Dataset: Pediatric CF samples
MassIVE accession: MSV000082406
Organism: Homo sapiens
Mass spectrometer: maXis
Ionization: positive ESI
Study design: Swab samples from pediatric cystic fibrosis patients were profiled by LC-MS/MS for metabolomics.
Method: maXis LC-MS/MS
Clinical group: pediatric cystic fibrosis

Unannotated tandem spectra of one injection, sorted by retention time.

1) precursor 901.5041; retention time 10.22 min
m/e  intensity
163.152  257
199.165  469
200.119  262
217.177  280
283.260  300
331.985  262
333.202  353
337.114  326
381.253  262
409.070  283
419.152  343
421.081  262
433.073  293
441.287  285
491.375  305
509.141  320
533.192  452
564.181  293
635.337  396
845.488  346
897.672  666
897.735  495
898.632  490
898.711  384
899.580  303
899.619  331
899.680  424
901.507  10000

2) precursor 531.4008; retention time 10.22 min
m/e  intensity
98.097  848
113.053  1119
155.075  679
158.957  704
187.141  696
195.125  585
198.159  899
226.949  568
229.137  696
233.123  594
239.156  534
247.107  645
249.141  806
261.155  1399
275.161  10000
276.163  1772
283.275  823
303.159  653
313.244  721
325.192  823
326.205  814
349.174  806
352.294  627
433.331  551
486.322  585
488.978  738
513.385  627
529.401  772

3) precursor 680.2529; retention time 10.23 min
m/e  intensity
121.097  233
151.110  233
189.119  221
205.084  237
215.131  260
227.214  201
261.114  237
267.118  208
275.198  249
283.257  504
289.175  237
330.244  217
337.104  3743
337.243  319
338.110  582
338.176  198
365.133  10000
366.139  2089
367.140  944
397.274  280
401.231  331
513.219  242
513.343  217
660.487  214
677.476  600
678.452  308
678.513  529
678.587  340

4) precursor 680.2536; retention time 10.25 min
m/e  intensity
109.097  227
117.143  248
155.092  271
191.174  245
243.097  553
261.104  225
261.188  271
267.084  230
283.254  646
284.267  294
337.103  4590
337.150  217
338.106  1155
365.135  10000
365.191  377
366.064  256
366.136  1852
369.232  434
379.288  220
402.234  245
441.281  222
561.359  240
614.430  222
663.633  258
677.450  243
677.511  700
677.766  230
678.602  233

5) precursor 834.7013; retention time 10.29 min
m/e  intensity
115.072  868
117.085  645
157.118  796
187.148  376
189.119  357
215.140  508
231.156  441
233.113  453
233.173  992
291.267  393
309.276  10000
310.282  1816
337.103  863
354.304  352
389.246  520
441.357  374
505.335  352
517.388  865
518.397  460
519.401  350
679.452  362
737.500  412
830.548  570
830.635  496
831.652  388
832.634  757
832.689  570
834.702  2639

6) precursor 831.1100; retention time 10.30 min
m/e  intensity
99.076  1938
117.087  3142
157.117  1470
175.130  3674
218.916  868
231.156  969
233.171  1454
287.683  1094
291.209  1392
309.277  5342
316.707  1290
337.103  3408
447.294  1055
448.294  962
517.386  10000
518.383  3127
519.296  884
519.414  2283
534.327  1008
639.332  1697
654.580  1071
668.591  1110
679.458  1541
827.608  3308
828.096  1501
828.602  1642
828.703  868
829.555  5933

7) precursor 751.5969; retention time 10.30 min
m/e  intensity
119.083  891
141.165  1138
177.167  793
195.134  908
199.130  908
210.146  847
226.951  1164
247.210  970
261.147  1094
265.161  1129
283.172  1393
310.284  1332
311.290  4075
312.276  864
337.105  1023
353.259  926
439.358  873
465.330  1799
465.381  917
517.403  944
748.524  1041
748.602  1199
748.670  803
749.454  1094
749.523  1208
749.578  1278
749.643  1031
751.600  10000

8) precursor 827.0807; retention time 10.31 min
m/e  intensity
99.074  2229
118.090  2279
157.120  2934
175.130  10000
192.154  2886
203.126  5937
233.170  7243
271.262  2738
287.683  2148
291.214  2738
307.263  4574
325.276  3918
327.199  2656
343.289  2770
359.219  3196
453.290  2213
493.327  2950
503.313  2508
509.404  3968
517.379  6608
591.362  2754
658.481  2098
765.499  2082
807.646  2590
824.588  8540
824.684  8556
825.111  2197
827.081  2229

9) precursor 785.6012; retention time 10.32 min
m/e  intensity
166.129  852
167.144  969
184.072  1190
226.953  774
243.207  1580
260.238  1359
261.219  1599
276.226  1190
294.241  1742
309.275  1164
365.134  1151
371.240  1060
392.352  852
404.350  891
417.344  1138
423.360  787
473.368  819
474.354  1125
533.419  760
554.372  1372
573.538  1027
588.534  1521
781.598  767
782.531  956
783.538  2308
783.605  2510
783.874  1613
785.611  10000

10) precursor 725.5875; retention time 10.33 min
m/e  intensity
99.080  574
115.071  686
117.086  784
157.118  644
175.127  1285
197.112  576
233.170  1561
247.827  562
284.266  1128
389.251  1561
397.385  796
409.266  1294
409.766  644
438.795  903
447.289  967
467.309  661
496.331  978
505.333  1521
525.347  734
563.374  1100
621.407  1642
679.463  1404
680.460  582
721.631  579
722.553  607
723.537  945
723.586  818
725.590  10000

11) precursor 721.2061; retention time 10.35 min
m/e  intensity
117.087  3262
118.091  945
137.102  874
157.118  2393
159.134  1048
166.122  1060
175.128  4844
177.112  1107
186.117  1309
224.167  1464
233.172  5669
244.159  1519
283.259  10000
284.264  2878
291.213  1732
309.227  882
349.255  1222
389.256  2068
407.294  1526
409.269  1016
447.292  1436
505.336  2456
525.344  1720
563.375  1261
621.417  2305
679.463  1965
717.494  882
719.491  1309

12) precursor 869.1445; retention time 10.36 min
m/e  intensity
115.069  2250
117.086  7495
157.118  6213
159.136  3004
175.128  9961
176.129  2647
186.121  4388
215.141  6742
233.171  10000
251.181  2840
264.180  2515
273.185  4807
291.218  5876
349.257  3452
389.254  3645
407.297  3045
447.294  2576
483.353  2994
558.423  2301
561.355  2791
657.471  2088
679.458  5122
737.503  4276
795.536  3290
865.667  3136
866.691  2260
867.634  2830
869.157  4601

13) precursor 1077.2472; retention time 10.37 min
m/e  intensity
117.087  2842
157.120  2366
175.131  2888
197.112  1984
233.166  2378
291.218  2587
293.194  1288
302.204  1206
322.225  2517
329.255  1206
340.234  1056
407.297  1102
418.295  1206
447.314  1856
476.335  1380
621.427  1890
737.501  1311
759.506  1473
761.540  1114
853.594  1450
908.712  1056
969.667  1067
1073.291  2250
1074.281  4639
1074.768  10000
1075.272  8525
1075.353  1868
1077.252  6737

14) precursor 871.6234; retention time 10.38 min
m/e  intensity
117.086  7283
157.119  6990
175.130  5828
186.121  2985
206.134  2167
215.141  3270
233.171  8419
235.157  2497
244.162  5965
270.704  2350
273.182  3803
291.214  4816
302.207  4404
331.227  3101
389.270  2689
447.290  2664
465.339  2187
505.333  2669
505.351  3154
563.380  2319
621.415  2513
674.499  2152
679.461  3051
795.547  2293
868.650  2899
868.709  2141
869.140  3646
871.627  10000

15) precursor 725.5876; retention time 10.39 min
m/e  intensity
117.087  1218
157.121  609
175.132  1109
177.119  580
199.164  574
233.170  803
275.202  559
283.267  1027
285.261  606
291.216  650
313.197  645
380.253  559
389.248  1515
390.254  615
409.264  715
447.287  1465
467.309  1609
496.827  745
497.339  565
505.339  662
506.336  624
525.349  1423
563.375  1115
679.459  1592
680.449  756
723.527  632
723.575  635
725.589  10000

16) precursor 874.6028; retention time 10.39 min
m/e  intensity
115.070  2014
117.089  3055
157.119  2921
159.136  1505
175.129  3499
186.120  5506
215.145  2144
233.170  3153
234.175  1644
244.162  2324
273.183  2368
291.213  1754
302.203  2165
331.227  1432
360.246  1331
389.254  2532
447.293  3588
505.336  2710
563.372  1509
621.422  2095
679.467  2226
737.496  2893
795.546  1400
871.123  5974
871.625  4787
872.132  4715
872.643  2434
874.604  10000

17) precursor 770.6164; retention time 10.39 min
m/e  intensity
93.063  530
105.066  497
125.099  509
137.131  395
157.118  387
159.108  367
173.111  432
178.146  404
199.169  819
200.174  408
226.952  558
245.223  371
260.237  587
319.178  448
337.106  481
341.212  440
365.131  558
411.350  375
459.332  779
459.389  457
613.397  412
725.825  391
766.646  538
768.501  579
768.583  440
768.627  542
768.844  469
770.615  10000

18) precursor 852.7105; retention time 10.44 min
m/e  intensity
89.056  437
117.090  663
133.077  448
167.118  468
177.108  705
183.209  468
206.132  383
223.207  387
229.137  402
283.261  10000
284.262  2241
291.191  475
309.281  364
383.242  368
387.244  475
424.321  464
445.292  399
459.293  387
467.298  387
509.400  479
565.415  364
616.462  368
656.515  368
849.023  379
849.565  693
850.563  429
850.653  475
852.713  3069

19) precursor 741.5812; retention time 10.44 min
m/e  intensity
109.100  646
151.106  745
153.086  1015
155.177  729
165.086  752
175.070  1151
177.127  699
205.116  692
215.175  850
255.221  872
260.227  917
269.192  789
278.245  1180
281.089  752
297.268  699
309.248  970
309.281  2505
355.271  677
402.248  1030
416.266  804
417.253  669
485.295  707
487.239  707
487.301  745
544.528  639
739.558  1730
739.594  1669
741.578  10000

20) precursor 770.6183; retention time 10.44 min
m/e  intensity
117.067  1010
142.138  991
158.962  972
199.165  4949
207.134  1161
227.193  1048
233.074  934
283.265  1161
284.266  3513
285.263  1416
291.146  925
291.215  916
293.210  2954
337.113  1227
351.243  944
398.781  1000
401.269  1123
411.362  1170
432.305  934
447.295  1114
471.371  916
475.433  982
487.321  1482
760.951  1133
767.603  1208
768.576  1114
768.615  1614
770.619  10000

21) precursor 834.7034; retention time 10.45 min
m/e  intensity
117.080  243
118.093  270
133.082  376
159.132  376
177.109  298
177.182  258
183.215  396
226.946  351
227.200  358
239.148  263
271.261  258
291.261  274
309.278  10000
310.281  1858
315.289  300
323.255  256
337.100  309
371.218  345
441.365  413
540.409  274
547.416  270
830.650  274
831.544  438
831.602  281
831.641  426
832.621  356
832.679  289
834.707  2283

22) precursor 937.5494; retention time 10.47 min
m/e  intensity
109.096  95
159.114  116
195.137  90
251.187  93
279.229  94
281.205  111
307.269  92
318.220  117
329.268  90
370.226  96
395.021  117
413.030  230
414.038  330
415.032  145
463.384  96
469.098  185
525.159  261
526.161  243
582.225  187
657.280  98
799.594  93
847.623  90
881.494  155
933.675  123
934.702  128
935.229  98
935.536  3022
937.549  10000

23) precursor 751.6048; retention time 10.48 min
m/e  intensity
109.101  461
159.114  522
161.105  428
183.204  480
185.132  401
195.138  503
207.134  969
217.115  428
227.199  4863
228.203  1202
233.155  438
257.185  428
267.159  433
309.276  1575
310.285  1122
311.290  3525
312.295  806
341.303  410
391.239  480
498.325  568
569.457  540
713.499  414
747.506  419
748.500  545
748.565  587
749.521  703
749.613  1309
751.605  10000

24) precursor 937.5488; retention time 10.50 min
m/e  intensity
117.085  94
271.163  66
285.179  62
307.258  167
386.049  76
395.020  282
396.023  118
413.037  389
414.039  120
455.188  78
469.095  212
471.109  88
525.157  267
526.153  191
582.237  172
583.231  77
656.295  75
712.363  112
767.424  71
842.504  115
873.586  80
874.120  90
881.484  147
882.489  133
935.534  3396
935.656  160
935.722  72
937.549  10000

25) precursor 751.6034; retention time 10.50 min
m/e  intensity
99.073  473
133.085  670
165.082  447
177.115  495
185.885  425
195.120  464
217.081  526
227.196  8516
228.200  1862
274.210  434
309.275  1489
310.279  1252
311.289  3574
312.281  526
325.201  456
397.342  574
437.371  495
439.318  456
441.323  508
457.317  451
498.365  530
748.525  679
748.574  526
748.653  539
749.509  933
749.562  811
749.625  710
751.601  10000

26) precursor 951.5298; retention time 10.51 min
m/e  intensity
113.124  376
175.121  439
243.137  499
244.158  425
283.263  401
310.276  534
311.281  453
323.252  651
351.178  359
359.252  348
381.009  338
407.300  376
529.431  527
550.291  359
578.260  429
793.559  355
872.583  394
873.603  939
874.100  418
874.594  345
947.713  805
947.762  345
948.678  496
948.802  404
949.554  2529
949.622  457
949.704  661
951.530  10000

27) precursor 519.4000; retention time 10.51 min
m/e  intensity
116.057  424
172.135  561
185.154  698
205.160  527
216.917  582
226.886  718
233.113  2847
235.127  10000
236.131  2327
250.152  555
255.232  650
263.154  452
405.172  541
454.202  671
517.362  500
517.454  431
519.396  3362

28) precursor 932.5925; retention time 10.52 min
m/e  intensity
169.119  471
393.011  2172
395.023  8394
396.028  1147
397.024  776
411.014  1420
412.025  519
413.032  10000
414.043  1316
451.085  506
467.080  1632
469.097  6152
470.098  1527
479.153  471
523.138  1261
524.144  461
525.160  6880
526.163  2346
527.165  600
581.223  2839
582.226  1041
599.225  735
655.294  2209
656.295  914
709.342  605
711.357  1960
712.372  602
841.490  1582

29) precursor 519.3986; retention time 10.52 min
m/e  intensity
81.065  617
111.115  306
122.067  360
147.111  284
149.097  360
151.108  387
157.122  572
167.102  437
175.103  590
217.109  275
233.111  2869
235.127  10000
236.131  1636
237.740  261
255.224  360
317.097  279
363.363  378
517.376  856
519.398  1954

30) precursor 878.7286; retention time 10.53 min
m/e  intensity
98.069  312
115.071  638
117.084  306
133.082  381
163.070  323
175.126  510
216.143  370
227.197  303
309.276  5635
310.279  1282
311.274  402
353.297  329
441.357  405
547.410  315
566.408  373
587.566  332
612.469  338
678.619  673
680.479  335
874.113  2494
874.607  10000
875.105  7207
875.610  2773
876.097  507
876.151  623
876.594  315
876.646  352
878.731  1940

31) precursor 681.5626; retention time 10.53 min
m/e  intensity
153.125  256
175.134  308
179.131  239
180.137  271
181.093  254
199.163  1412
227.196  399
239.157  244
243.133  301
283.259  495
315.283  242
333.237  276
337.100  5327
338.109  1493
339.106  342
365.134  10000
366.136  2356
367.131  342
369.236  443
379.312  246
401.231  333
493.381  249
617.435  303
678.476  352
679.458  478
679.505  776
679.545  746
681.565  5708

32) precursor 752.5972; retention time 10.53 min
m/e  intensity
99.040  2164
109.096  1764
115.072  3490
123.075  1879
127.104  1936
128.960  2277
133.087  2220
135.079  1974
139.150  2164
173.109  1898
189.127  2465
191.173  1879
221.150  1860
224.207  2012
227.201  10000
237.180  1841
289.176  2579
297.151  2183
311.294  3244
313.236  1841
327.272  1879
465.373  2031
483.415  1898
517.407  2220
679.448  1936
749.589  2428
750.530  4365
750.603  3682

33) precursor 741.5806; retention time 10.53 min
m/e  intensity
101.092  804
108.078  873
115.071  942
141.132  888
147.110  1057
187.029  720
207.134  1516
217.191  804
306.136  942
309.278  1087
329.186  789
395.331  888
401.256  950
402.293  766
408.747  766
413.367  972
431.359  804
435.249  827
453.356  797
487.340  758
527.354  712
579.425  942
585.479  773
738.529  1034
739.525  1103
739.568  1991
739.612  2742
741.586  10000

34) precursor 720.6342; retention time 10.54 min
m/e  intensity
97.063  246
117.087  835
133.084  271
157.098  269
157.120  329
173.115  276
175.129  715
199.164  280
233.177  264
255.234  422
283.261  10000
284.263  2976
291.213  248
291.236  230
371.237  280
389.249  503
438.294  307
447.296  488
465.338  240
496.320  305
505.331  671
563.374  344
622.413  447
650.588  261
680.454  344
717.485  356
717.526  208
720.631  511

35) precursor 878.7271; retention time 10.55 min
m/e  intensity
117.088  902
175.128  484
177.110  497
229.192  375
233.171  945
234.171  512
252.170  412
307.262  369
309.277  10000
310.281  1099
311.286  354
316.293  506
336.199  397
353.347  475
561.407  478
562.408  536
563.377  391
621.420  375
853.593  357
873.185  400
874.098  3154
874.606  9023
875.103  6484
875.603  2683
875.729  442
876.111  1105
876.664  427
878.727  2927

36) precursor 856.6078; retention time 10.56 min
m/e  intensity
75.042  1134
87.043  1959
99.078  1890
117.087  2087
157.121  1469
175.129  3359
203.125  1315
229.139  1753
233.174  2646
251.178  1263
258.163  2174
283.259  3652
284.715  1357
313.724  1606
331.241  1598
368.266  1194
425.309  1649
514.363  1203
545.420  1289
678.636  1203
732.544  1830
790.598  1521
852.716  1315
853.626  1460
853.687  2242
854.105  1753
854.628  10000
856.608  6597

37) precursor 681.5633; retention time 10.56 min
m/e  intensity
151.115  204
183.209  276
187.070  192
197.006  175
199.168  1335
221.124  192
223.064  192
225.155  196
227.202  200
235.243  183
243.096  225
247.165  196
281.141  196
336.119  222
337.102  3518
338.058  185
338.103  723
365.133  10000
366.137  2898
367.146  373
401.226  202
402.224  183
479.384  192
526.388  175
678.508  194
679.468  319
679.545  593
681.561  4312

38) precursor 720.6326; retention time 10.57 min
m/e  intensity
115.070  404
117.089  1362
133.081  416
159.134  454
175.130  1584
183.210  512
215.159  396
233.170  1102
234.181  429
244.159  419
283.260  10000
283.306  472
284.264  1973
327.289  474
389.249  681
429.275  454
447.298  792
483.353  510
505.327  656
521.398  701
545.362  467
563.386  487
679.464  494
717.487  434
717.514  449
718.499  757
718.611  494
720.638  4778

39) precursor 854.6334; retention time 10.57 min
m/e  intensity
87.040  1475
94.071  1035
115.072  1020
117.088  2898
157.118  2722
175.127  1306
186.117  983
215.166  1115
221.132  1709
233.177  1886
273.211  1188
283.264  2010
287.186  976
417.247  2113
447.292  1658
467.304  983
475.282  1321
475.395  1210
505.336  1908
533.324  1174
591.382  1005
679.451  1555
708.467  1049
795.546  1086
851.619  1306
852.615  1100
852.691  1533
854.633  10000

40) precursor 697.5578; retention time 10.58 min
m/e  intensity
137.091  369
151.109  353
153.088  626
159.121  345
161.096  515
161.131  385
177.102  400
203.063  361
211.145  444
233.180  349
259.129  623
261.142  460
293.226  392
311.296  603
337.103  496
352.136  428
377.214  385
377.322  345
387.253  1249
411.279  785
415.273  690
417.216  658
455.386  416
693.574  404
694.565  369
695.484  595
695.538  1970
697.558  10000

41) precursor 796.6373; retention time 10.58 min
m/e  intensity
111.114  678
115.069  1007
133.087  1125
159.134  1013
163.145  852
166.100  659
171.123  659
175.131  1293
233.166  1063
263.233  653
272.265  671
293.215  696
309.285  907
310.279  684
311.290  2200
312.289  1144
319.188  727
339.195  802
361.281  913
487.370  715
491.371  665
501.395  740
563.367  715
792.594  727
793.563  957
794.526  671
794.559  808
796.634  10000

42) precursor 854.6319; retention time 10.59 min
m/e  intensity
87.039  3044
99.072  1389
115.073  1654
117.087  4460
175.132  1720
177.125  1447
200.116  1342
233.113  1313
233.172  2003
235.158  1323
261.167  2561
283.260  5493
307.257  1512
337.105  2325
337.219  1833
417.239  2485
505.342  2457
515.363  1740
563.379  2827
564.381  1702
573.373  1531
679.446  2278
765.488  1606
795.541  1616
850.688  1437
851.577  2382
851.694  2174
854.636  10000

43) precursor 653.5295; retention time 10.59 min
m/e  intensity
135.114  271
146.098  164
149.054  171
151.109  243
153.125  264
159.125  164
173.130  293
189.161  185
201.165  211
227.201  176
233.074  227
249.137  162
249.180  183
281.252  171
309.268  223
337.104  10000
337.175  164
337.282  293
338.107  2341
339.110  635
345.236  288
361.248  435
401.141  169
401.223  480
410.271  173
650.495  234
651.506  812
653.529  2864

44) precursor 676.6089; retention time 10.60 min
m/e  intensity
85.097  341
163.072  303
165.086  223
167.139  425
177.113  245
187.150  243
189.161  250
199.162  646
203.177  276
226.950  504
243.138  339
255.228  305
267.121  221
283.260  8506
284.268  1909
285.268  600
309.165  233
337.104  5288
338.105  920
365.134  10000
366.141  792
370.079  276
397.269  341
406.258  264
409.352  288
629.465  255
673.498  540
674.474  552

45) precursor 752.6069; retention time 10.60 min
m/e  intensity
121.081  425
177.107  448
191.101  527
193.140  495
197.132  518
247.103  453
248.168  406
253.200  429
259.144  448
260.236  448
307.145  509
307.236  472
310.281  882
311.290  1732
327.262  453
343.159  537
423.359  453
428.305  406
433.265  448
465.332  789
469.284  579
616.460  443
719.504  579
749.518  1354
749.584  1274
750.519  1013
750.604  1209
752.608  10000

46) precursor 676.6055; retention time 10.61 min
m/e  intensity
97.062  269
108.079  264
109.100  240
124.120  225
159.074  230
160.962  233
183.129  269
199.167  448
209.109  220
233.070  335
239.137  223
241.211  343
243.100  368
272.808  253
283.260  8828
284.262  1274
285.267  392
335.185  399
336.232  256
337.103  4385
338.104  522
343.198  223
365.135  10000
366.135  1990
367.348  240
397.389  407
447.303  294
673.451  990

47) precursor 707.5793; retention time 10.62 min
m/e  intensity
97.064  536
123.076  603
153.090  711
171.133  753
183.100  536
189.167  521
227.200  1077
259.153  474
263.129  510
281.231  495
294.219  490
309.272  727
310.282  1072
311.297  2299
365.135  10000
366.141  3159
367.141  742
421.256  572
424.416  526
478.872  624
540.356  551
553.432  536
704.467  490
704.523  1062
704.652  660
705.466  701
705.523  1340
707.582  9746

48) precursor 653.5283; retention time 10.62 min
m/e  intensity
95.079  175
147.124  198
151.109  274
161.093  150
167.102  359
209.117  232
227.126  159
233.167  147
253.142  154
267.145  199
287.228  195
299.161  168
305.247  217
337.102  10000
337.202  175
338.068  175
338.108  2094
339.107  415
343.228  160
345.241  288
362.258  153
392.312  148
401.234  307
449.126  159
485.410  148
638.606  175
651.519  1044
653.529  1935

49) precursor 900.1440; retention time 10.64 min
m/e  intensity
99.078  2469
115.071  2913
117.088  4705
157.121  4062
158.119  2185
159.133  3679
175.131  4062
186.122  4136
213.166  2025
215.143  4705
233.175  3975
270.706  2988
273.183  2976
291.211  8257
302.204  4124
442.336  2642
465.338  2654
505.347  2124
506.348  2098
563.377  3223
795.552  3518
896.673  2395
896.744  3000
897.579  2629
897.660  6211
897.720  2815
898.167  3716
900.144  10000

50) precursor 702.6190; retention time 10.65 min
m/e  intensity
117.086  425
155.100  409
157.098  409
173.152  479
177.111  780
179.111  462
207.093  462
226.946  822
227.125  400
240.155  396
269.242  404
293.365  462
309.276  10000
310.282  887
311.289  1952
313.269  388
319.186  413
338.108  792
365.135  2959
367.300  491
378.217  454
387.248  1506
388.260  533
417.222  450
421.289  429
447.368  702
699.552  1990
700.541  933

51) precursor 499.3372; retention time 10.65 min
m/e  intensity
109.063  610
125.091  915
158.956  823
191.164  629
215.056  647
215.091  610
218.116  823
219.094  601
243.137  5278
244.143  786
255.242  739
318.228  915
319.245  591
365.135  647
377.293  1460
385.151  832
401.258  915
495.392  832
496.401  2384
499.341  10000
